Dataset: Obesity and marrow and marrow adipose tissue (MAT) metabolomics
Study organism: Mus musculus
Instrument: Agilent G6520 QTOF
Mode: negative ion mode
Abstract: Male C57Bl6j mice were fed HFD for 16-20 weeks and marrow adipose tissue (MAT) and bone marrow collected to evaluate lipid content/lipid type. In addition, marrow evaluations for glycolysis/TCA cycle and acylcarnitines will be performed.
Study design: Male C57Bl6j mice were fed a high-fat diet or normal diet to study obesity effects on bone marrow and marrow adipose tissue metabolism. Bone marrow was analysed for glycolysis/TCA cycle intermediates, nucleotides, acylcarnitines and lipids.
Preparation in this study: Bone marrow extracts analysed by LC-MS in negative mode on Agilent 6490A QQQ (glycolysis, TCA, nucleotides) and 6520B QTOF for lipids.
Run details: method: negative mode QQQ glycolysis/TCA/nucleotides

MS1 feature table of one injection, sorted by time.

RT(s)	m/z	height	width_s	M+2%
1416	474.265	8.4e2	13	-
1417	261.058	1.1e3	47	-
1417	444.868	8.4e2	91	-
1418	188.983	1.1e3	105	-
1418	637.342	8.5e2	37	-
1419	329.925	1.0e3	50	-
1420	449.293	1.0e3	77	-
1420	502.263	9.3e2	7	-
1422	214.916	8.7e2	65	-
1422	291.098	8.0e2	8	-
1422	168.990	7.8e2	34	-
1423	276.934	1.8e3	234	-
1423	339.035	1.5e3	51	-
1424	194.909	1.3e3	7	-
1425	527.972	1.9e3	11	-
1425	426.026	1.2e3	13	-
1426	521.007	1.2e3	11	-
1427	253.022	1.1e3	11	-
1427	119.014	8.9e2	5	-
1427	506.297	8.0e2	33	-
1428	197.039	9.2e2	23	-
1429	395.867	1.3e3	11	-
1429	348.878	7.8e2	9	-
1430	372.869	7.8e2	45	-
1432	504.300	1.4e3	19	-
1432	515.289	1.3e3	14	-
1432	532.318	9.4e2	63	-
1433	238.981	1.3e3	106	-
1434	515.282	1.0e3	9	-
1434	233.062	1.0e3	32	-
1434	212.934	9.4e2	10	-
1434	356.997	9.3e2	38	-
1434	230.917	7.7e2	57	-
1435	352.860	1.7e3	300	-
1435	505.287	1.0e3	16	-
1436	430.835	8.2e2	12	-
1439	274.054	1.1e3	30	-
1441	348.882	8.8e2	24	-
1442	338.978	9.0e2	6	-
1442	491.266	8.8e2	18	-
1443	134.896	1.1e3	18	-
1443	727.364	7.7e2	89	-
1444	442.870	1.7e3	308	-
1444	380.909	1.1e3	97	-
1446	294.891	1.4e3	233	-
1446	398.865	1.3e3	52	-
1447	505.989	1.3e3	13	-
1448	534.812	9.7e2	113	-
1449	515.287	1.1e3	65	-
1449	297.825	8.2e2	47	-
1450	513.298	1.2e3	71	-
1450	402.999	8.7e2	32	-
1450	357.000	7.9e2	15	-
1452	477.266	1.1e3	54	-
1452	515.284	1.1e3	9	-
1452	578.820	7.9e2	101	-
1453	233.062	1.0e3	16	-
1453	253.020	9.5e2	22	-
1454	371.872	9.5e2	63	-
1454	208.073	8.6e2	49	-
1457	345.093	1.0e3	20	-
1458	257.820	8.7e2	21	-
1459	367.890	8.7e2	89	-
1459	446.239	8.5e2	15	-
1462	372.870	8.2e2	62	-
1463	449.287	9.0e2	9	-
1463	517.277	8.5e2	22	-
1464	504.303	1.1e3	52	-
1464	412.827	1.0e3	47	-
1464	173.077	8.4e2	170	-
1466	338.976	9.1e2	8	-
1466	530.319	9.0e2	6	-
1466	209.065	8.0e2	17	-
1467	238.981	1.3e3	50	-
1468	444.244	1.2e3	110	-
1468	297.824	8.5e2	20	-
1469	505.285	9.9e2	7	-
1470	518.853	1.3e3	83	-
1471	491.269	9.9e2	14	-
1471	134.896	8.1e2	17	-
1472	356.999	8.4e2	11	-
1473	256.238	9.6e2	28	-
1473	805.988	9.3e2	8	-
1473	194.907	8.7e2	10	-
1474	311.171	1.9e3	9	-
1474	325.185	1.8e3	8	-
1474	291.097	8.3e2	32	-
1475	543.968	1.4e3	10	-
1476	442.021	9.9e2	14	-
1476	284.270	9.6e2	75	-
1476	441.879	7.9e2	21	-
1477	635.360	7.7e2	56	-
1478	530.320	1.0e3	51	-
1479	329.925	8.3e2	20	-
1482	134.895	8.7e2	46	-
1482	128.036	8.6e2	10	-
1483	505.282	1.0e3	21	-
1483	441.875	8.9e2	78	-
1483	230.918	8.0e2	46	-
1486	338.974	9.7e2	10	-
1488	261.059	9.5e2	93	-
1488	513.303	8.6e2	10	-
1491	180.991	9.4e2	60	-
1491	446.242	7.9e2	10	-
1493	329.926	1.1e3	44	-
1494	233.062	9.3e2	22	-
1497	256.238	8.2e2	15	-
1497	345.093	7.8e2	50	-
1499	315.907	7.7e2	29	-
1500	430.839	9.1e2	72	-
1502	346.879	9.9e2	95	-
1503	500.841	8.1e2	64	-
1506	253.023	8.3e2	13	-
1507	327.023	7.8e2	6	-
1507	477.265	7.8e2	7	-
1508	260.921	1.5e3	116	-
1509	214.916	9.2e2	64	-
1510	395.871	1.6e3	229	-
1510	456.834	1.1e3	136	-
1511	339.033	1.0e3	25	-
1511	475.846	8.3e2	89	-
1512	504.295	8.6e2	8	-
1514	398.866	1.6e3	155	-
1514	327.019	9.2e2	75	-
1515	253.022	9.3e2	41	-
1515	329.096	8.1e2	63	-
1516	513.300	8.8e2	26	-
1517	412.826	1.0e3	54	-
1517	119.019	8.9e2	19	-
1518	199.807	1.7e3	15	-
1519	255.825	1.8e3	9	-
1519	256.238	9.0e2	23	-
1520	257.821	1.8e3	8	-
1520	290.911	1.2e3	7	-
1520	219.846	1.0e3	9	-
1520	170.836	8.3e2	6	-
1521	444.241	8.1e2	7	-
1524	534.813	1.4e3	131	-
1524	380.908	1.1e3	133	-
1525	119.018	1.0e3	8	-
1527	578.820	9.7e2	136	-
1528	230.920	9.7e2	11	-
1530	155.950	1.0e3	11	-
1533	339.035	9.9e2	39	-
1538	208.072	9.8e2	3	-
1540	444.870	7.9e2	14	-
1548	156.946	1.4e3	132	-
1549	233.062	9.9e2	35	-
1549	504.297	8.3e2	32	-
1550	191.020	1.1e3	48	-
1550	430.837	9.4e2	59	-
1551	119.019	9.3e2	16	-
1552	476.847	7.8e2	25	-
1553	294.890	1.3e3	6	-
1553	338.976	8.2e2	9	-
1554	290.909	1.7e3	58	-
1557	177.042	7.7e2	39	-
1559	470.257	1.0e3	14	-
1559	475.848	8.7e2	12	-
1560	518.854	1.4e3	96	-
1561	339.030	9.4e2	16	-
1561	412.828	9.3e2	71	-
1562	214.916	9.8e2	78	-
1562	439.879	9.8e2	186	-
1562	372.870	9.3e2	69	-
1563	500.843	9.4e2	41	-
1564	475.844	9.3e2	80	-
1564	209.066	8.2e2	25	-
1564	345.095	7.8e2	31	-
1567	155.948	1.8e3	186	-
1573	356.996	9.8e2	150	-
1574	276.934	1.8e3	84	-
1574	315.908	8.0e2	47	-
1575	260.921	1.5e3	136	-
1577	119.018	1.0e3	28	-
1577	230.918	8.6e2	43	-
1577	444.249	8.5e2	8	-
1580	209.066	8.5e2	21	-
1584	191.021	8.3e2	5	-
1586	505.280	8.8e2	5	-
1588	446.243	8.2e2	7	-
1588	372.872	7.9e2	13	-
1589	180.991	8.6e2	75	-
1591	329.926	1.1e3	106	-
1592	505.288	1.2e3	8	-
1592	248.048	8.2e2	16	-
1592	275.106	7.9e2	18	-
1593	534.810	8.2e2	8	-
1595	331.922	1.2e3	95	-
1595	194.927	8.0e2	11	-
1596	534.814	8.4e2	5	-
1596	441.877	7.8e2	88	-
1599	543.293	8.6e2	16	-
1600	294.892	1.5e3	215	-
1601	442.871	1.6e3	62	-
1601	388.132	8.5e2	7	-
1602	173.076	8.7e2	137	-
1603	388.975	1.1e3	17	-
1603	474.264	1.0e3	10	-
1603	389.129	8.6e2	14	-
